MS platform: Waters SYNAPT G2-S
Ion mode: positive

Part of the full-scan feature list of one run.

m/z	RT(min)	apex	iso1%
325.112	7.95	1.1e3	20
384.150	7.95	1.0e3	29
181.108	7.95	4.7e2	-
311.123	7.96	1.2e3	-
310.171	7.96	5.3e2	-
252.072	7.98	2.0e3	-
134.045	7.98	4.5e2	-
307.156	7.98	4.5e2	-
223.118	8.00	2.1e3	-
178.951	8.00	4.6e2	-
450.127	8.00	4.4e2	-
114.055	8.02	1.8e3	-
160.060	8.02	1.6e3	-
270.063	8.02	1.4e3	-
376.196	8.02	5.4e2	-
218.102	8.02	4.5e2	-
432.116	8.02	3.9e2	-
136.062	8.03	9.2e2	-
140.034	8.03	6.2e2	-
240.086	8.03	5.3e2	-
758.211	8.03	4.0e2	-
355.073	8.05	1.0e3	-
183.064	8.05	8.6e2	-
195.112	8.05	7.3e2	-
475.105	8.05	5.4e2	-
122.025	8.05	4.8e2	-
491.078	8.05	4.7e2	-
343.062	8.05	4.2e2	-
684.204	8.05	4.2e2	-
281.109	8.05	3.9e2	-
165.054	8.07	1.4e3	-
366.179	8.07	8.9e2	-
137.060	8.07	8.1e2	-
304.149	8.07	7.3e2	-
277.103	8.07	7.2e2	-
376.121	8.07	6.6e2	-
323.159	8.07	5.9e2	-
397.053	8.07	5.1e2	-
154.050	8.07	4.3e2	-
126.055	8.10	1.4e3	-
144.065	8.10	1.3e3	-
156.065	8.10	1.3e3	-
352.156	8.10	5.5e2	-
136.039	8.10	4.5e2	-
242.104	8.10	4.1e2	-
275.070	8.10	3.8e2	-
283.128	8.11	1.6e3	-
655.273	8.11	1.1e3	46
138.055	8.11	9.1e2	-
749.279	8.11	4.7e2	-
759.217	8.11	3.7e2	-
320.169	8.13	6.1e2	-
514.530	8.13	4.5e2	-
313.113	8.13	4.1e2	-
272.172	8.13	4.0e2	-
453.233	8.15	9.7e2	-
141.017	8.15	5.8e2	-
189.087	8.15	5.8e2	-
349.171	8.15	4.0e2	-
177.039	8.17	1.8e3	-
391.026	8.17	1.1e3	-
375.052	8.17	9.0e2	-
370.135	8.17	6.8e2	-
330.118	8.17	6.2e2	-
244.164	8.17	4.6e2	-
457.109	8.17	4.1e2	-
252.072	8.18	1.9e3	-
306.111	8.18	1.5e3	-
136.062	8.18	1.4e3	-
292.102	8.18	1.1e3	-
329.046	8.18	1.1e3	-
232.118	8.18	4.2e2	-
329.145	8.20	7.9e2	-
227.065	8.20	7.0e2	-
246.117	8.20	4.8e2	-
315.130	8.22	7.0e2	-
205.082	8.23	1.5e3	-
159.077	8.23	1.0e3	-
336.164	8.23	6.8e2	-
212.055	8.25	1.2e3	-
709.248	8.25	6.3e2	-
246.097	8.25	5.3e2	-
453.234	8.27	1.1e3	-
204.087	8.27	5.1e2	-
338.144	8.29	9.7e2	-
280.100	8.29	6.2e2	-
472.190	8.29	5.9e2	-
268.131	8.29	4.9e2	-
474.177	8.30	2.1e3	-
226.070	8.30	1.6e3	-
215.139	8.30	5.3e2	-
338.087	8.30	4.6e2	-
286.139	8.32	9.6e2	-
365.105	8.32	6.8e2	-
324.128	8.34	7.7e2	-
227.066	8.34	6.9e2	-
543.237	8.34	4.6e2	-
342.117	8.37	1.2e3	-
275.134	8.37	1.2e3	-
213.016	8.37	7.2e2	-
234.096	8.37	5.0e2	-
219.098	8.37	4.9e2	-
684.202	8.37	4.8e2	-
173.056	8.37	4.2e2	-
322.148	8.38	7.5e2	-
402.138	8.38	6.6e2	-
379.180	8.38	6.1e2	-
263.160	8.38	6.1e2	-
184.061	8.38	5.4e2	-
162.076	8.38	5.1e2	-
122.024	8.38	4.8e2	-
184.097	8.38	4.4e2	-
212.093	8.38	4.3e2	-
260.113	8.38	4.3e2	-
384.091	8.38	4.1e2	-
381.100	8.38	3.9e2	-
253.119	8.38	3.9e2	-
243.097	8.40	9.6e2	-
187.144	8.40	9.5e2	-
228.098	8.40	7.9e2	-
237.160	8.40	6.3e2	-
758.217	8.40	6.0e2	-
252.170	8.40	5.0e2	-
256.092	8.40	4.8e2	-
625.293	8.40	4.7e2	-
184.108	8.40	4.6e2	-
367.181	8.40	4.4e2	-
278.123	8.42	1.4e3	-
367.169	8.42	7.8e2	-
347.155	8.42	7.5e2	30
245.149	8.42	6.6e2	-
358.159	8.42	5.8e2	-
279.154	8.42	5.7e2	-
368.181	8.42	5.2e2	-
533.218	8.42	4.7e2	-
488.168	8.42	4.2e2	-
227.139	8.42	4.1e2	-
420.161	8.42	4.1e2	-
217.081	8.43	1.0e3	-
144.066	8.43	9.1e2	-
172.108	8.43	8.5e2	-
289.091	8.43	8.2e2	-
504.191	8.43	8.1e2	23
739.259	8.43	5.9e2	-
178.950	8.43	5.0e2	-
515.141	8.43	4.1e2	-
307.101	8.43	3.9e2	-
127.039	8.45	1.7e3	-
505.174	8.45	1.1e3	28
114.066	8.45	8.6e2	-
260.087	8.45	7.7e2	-
255.104	8.45	7.2e2	-
289.150	8.45	7.1e2	26
610.281	8.45	5.7e2	-
766.269	8.45	5.6e2	-
354.138	8.45	5.4e2	-
235.093	8.45	5.2e2	-
156.076	8.45	5.0e2	-
847.286	8.45	4.8e2	-
225.086	8.45	4.2e2	-
244.093	8.45	3.9e2	-
271.103	8.47	1.7e3	16
231.097	8.47	1.0e3	-
278.087	8.47	8.4e2	-
254.077	8.47	7.7e2	-
310.139	8.47	6.6e2	-
290.096	8.47	6.3e2	-
236.149	8.47	5.5e2	-
256.117	8.47	5.5e2	-
262.103	8.47	5.3e2	-
247.128	8.47	4.1e2	-
292.130	8.47	3.9e2	-
253.154	8.47	3.9e2	-
146.045	8.47	3.8e2	-
253.092	8.49	7.9e2	-
170.082	8.49	6.1e2	-
260.076	8.49	5.6e2	-
342.140	8.49	4.6e2	-
685.201	8.49	4.4e2	58
288.118	8.49	4.4e2	-
225.087	8.50	6.4e2	-
752.184	8.50	5.9e2	32
116.071	8.50	5.4e2	-
206.045	8.52	5.7e2	-
637.195	8.54	6.8e2	-
708.989	8.54	6.4e2	-
730.090	8.54	4.7e2	-
487.164	8.55	1.8e3	-
152.035	8.55	4.3e2	-
832.237	8.55	4.3e2	-
346.127	8.55	4.0e2	-
335.073	8.57	1.7e3	-
752.194	8.57	5.4e2	35
114.066	8.57	4.6e2	-
128.071	8.57	3.8e2	-
192.050	8.59	1.3e3	-
364.063	8.59	5.0e2	-
333.160	8.61	8.7e2	-
374.128	8.61	7.5e2	-
228.071	8.61	4.6e2	-
535.504	8.63	2.0e3	49
230.995	8.63	7.0e2	-
221.076	8.63	5.9e2	-
615.097	8.63	4.7e2	-
845.082	8.63	4.4e2	-
460.981	8.63	4.1e2	-
708.495	8.63	4.1e2	-
593.501	8.63	4.0e2	-
650.496	8.65	1.7e3	-
133.028	8.65	1.6e3	-
765.490	8.65	1.4e3	66
651.494	8.65	1.2e3	-
575.975	8.65	5.2e2	-
365.011	8.65	4.2e2	-
613.930	8.67	4.6e2	-
241.031	8.69	9.1e2	-
310.167	8.69	3.9e2	-
333.139	8.70	2.0e3	-
353.111	8.70	1.3e3	-
712.950	8.70	4.2e2	-
728.926	8.70	3.8e2	-
261.036	8.72	5.1e2	-
287.133	8.74	6.3e2	-
173.020	8.74	5.7e2	-
291.154	8.77	1.6e3	-
112.051	8.77	9.5e2	-
192.050	8.77	4.8e2	-
203.066	8.81	1.1e3	-
221.077	8.81	1.1e3	-
130.050	8.81	9.2e2	-
175.072	8.81	4.1e2	-
243.059	8.82	4.3e2	-
259.140	8.82	4.1e2	-
256.118	8.84	4.1e2	-
328.123	8.87	4.0e2	-
172.108	8.90	1.2e3	-
364.062	8.90	8.1e2	-
365.104	8.90	5.3e2	-
248.087	8.90	4.9e2	-
158.092	8.92	1.1e3	-
299.147	8.92	8.3e2	-
533.219	8.92	6.6e2	-
133.097	8.92	6.4e2	-
332.145	8.92	5.9e2	-
240.142	8.92	5.1e2	-
436.083	8.92	4.6e2	-
511.115	8.92	4.2e2	-
543.129	8.92	3.7e2	-
557.148	8.94	4.8e2	-
412.122	8.95	2.1e3	-
287.134	8.95	1.8e3	-
426.140	8.95	8.6e2	-
259.128	8.95	7.7e2	-
115.087	8.95	4.5e2	-
242.075	8.95	3.8e2	-
255.133	8.97	1.5e3	19
267.133	8.97	1.1e3	19
324.058	8.97	5.7e2	-
347.155	8.97	5.3e2	-
195.086	8.97	4.6e2	-
541.171	8.99	5.9e2	50
362.013	8.99	5.4e2	-
557.142	8.99	4.9e2	-
110.060	9.01	5.9e2	-
458.128	9.01	4.9e2	-
237.160	9.01	4.3e2	-
180.102	9.02	1.3e3	19
319.126	9.02	7.9e2	-
238.155	9.02	5.4e2	-
231.060	9.02	3.7e2	-
489.112	9.04	8.0e2	-
251.095	9.04	5.1e2	-
405.161	9.04	4.5e2	-
489.115	9.06	5.9e2	-
268.165	9.07	4.6e2	-
208.168	9.07	4.0e2	-
298.096	9.09	1.4e3	17
182.081	9.09	1.3e3	-
138.055	9.09	1.3e3	-
358.113	9.09	1.3e3	23
832.241	9.09	3.9e2	-
540.167	9.11	8.8e2	-
248.111	9.11	6.3e2	-
136.062	9.11	5.4e2	-
749.279	9.11	4.9e2	38
273.118	9.13	9.1e2	-
170.092	9.13	6.9e2	-
223.074	9.14	1.2e3	-
134.027	9.17	1.3e3	15
688.167	9.17	6.7e2	33
197.045	9.17	4.5e2	-
406.171	9.17	4.2e2	-
290.086	9.19	1.9e3	-
152.056	9.19	1.4e3	-
672.193	9.19	1.4e3	-
308.096	9.19	1.3e3	-
275.160	9.19	9.4e2	-
470.149	9.19	5.6e2	-
167.033	9.19	4.4e2	-
152.035	9.19	4.2e2	-
685.201	9.19	4.1e2	-
249.144	9.21	1.5e3	11
189.134	9.21	8.8e2	-
304.186	9.21	4.4e2	-
271.037	9.21	3.8e2	-
819.285	9.22	1.0e3	39
289.048	9.22	8.2e2	-
243.043	9.22	7.0e2	-
204.086	9.22	6.3e2	-
410.024	9.22	5.1e2	-
307.059	9.22	5.0e2	-
499.117	9.22	3.9e2	-
126.055	9.24	1.6e3	-
361.365	9.24	1.1e3	-
284.330	9.24	1.1e3	-
124.087	9.24	1.1e3	-
277.139	9.24	8.1e2	-
684.198	9.24	7.0e2	-
331.147	9.24	7.0e2	-
213.123	9.24	6.6e2	-
305.144	9.24	6.4e2	-
290.145	9.24	5.3e2	-
214.016	9.24	4.5e2	-
349.159	9.24	4.0e2	-
315.081	9.26	4.9e2	-
293.169	9.26	4.5e2	-
301.083	9.26	3.9e2	-
349.137	9.27	9.9e2	-
758.215	9.27	7.3e2	58
251.161	9.27	5.0e2	-
367.169	9.27	5.0e2	-
495.096	9.29	8.7e2	-
273.143	9.29	8.6e2	-
319.064	9.29	4.4e2	-
278.085	9.31	6.7e2	-
684.254	9.31	5.0e2	-
398.068	9.31	4.9e2	-
205.154	9.33	1.7e3	14
296.096	9.33	1.2e3	17
250.037	9.33	1.1e3	-
534.097	9.33	1.1e3	-
204.032	9.33	6.2e2	-
276.143	9.33	5.5e2	-
211.071	9.33	5.2e2	-
292.101	9.33	5.1e2	-
234.097	9.33	5.1e2	-
832.232	9.33	4.9e2	-
259.092	9.33	3.8e2	-
186.021	9.34	1.6e3	-
335.155	9.34	1.3e3	24
454.154	9.34	1.3e3	18
472.163	9.34	1.2e3	-
156.065	9.34	1.1e3	-
394.071	9.34	4.8e2	-
262.126	9.34	4.5e2	-
200.037	9.34	4.2e2	-
260.076	9.34	4.1e2	-
250.039	9.36	9.6e2	-
170.081	9.36	6.5e2	-
507.060	9.36	6.0e2	-
442.191	9.36	5.9e2	-
206.044	9.36	5.8e2	-
283.140	9.36	5.2e2	-
264.053	9.36	4.4e2	-
210.112	9.38	1.2e3	-
240.268	9.38	8.6e2	-
238.037	9.38	7.7e2	-
337.170	9.38	7.0e2	-
279.092	9.38	6.2e2	-
298.101	9.38	4.8e2	-
256.081	9.38	4.0e2	-
424.179	9.38	3.9e2	-
458.469	9.38	3.8e2	-
236.149	9.39	7.3e2	27
341.046	9.44	1.1e3	-
278.086	9.44	6.8e2	-
245.113	9.44	6.5e2	-
310.139	9.44	6.4e2	-
184.060	9.44	4.3e2	-
126.055	9.46	1.7e3	11
199.107	9.46	9.6e2	-
289.150	9.46	9.5e2	-
223.144	9.46	8.1e2	-
284.120	9.46	8.1e2	-
381.146	9.46	6.3e2	27
616.255	9.46	5.3e2	-
585.291	9.46	4.0e2	-
534.097	9.47	1.5e3	-
654.091	9.47	7.7e2	-
276.153	9.47	6.3e2	-
354.162	9.47	6.1e2	-
244.127	9.47	4.6e2	-
491.084	9.49	1.3e3	-
507.059	9.49	1.2e3	-
354.166	9.49	9.0e2	-
394.072	9.49	8.2e2	-
283.128	9.49	8.1e2	-
277.150	9.49	7.1e2	-
142.086	9.51	5.7e2	-
198.076	9.51	5.1e2	-
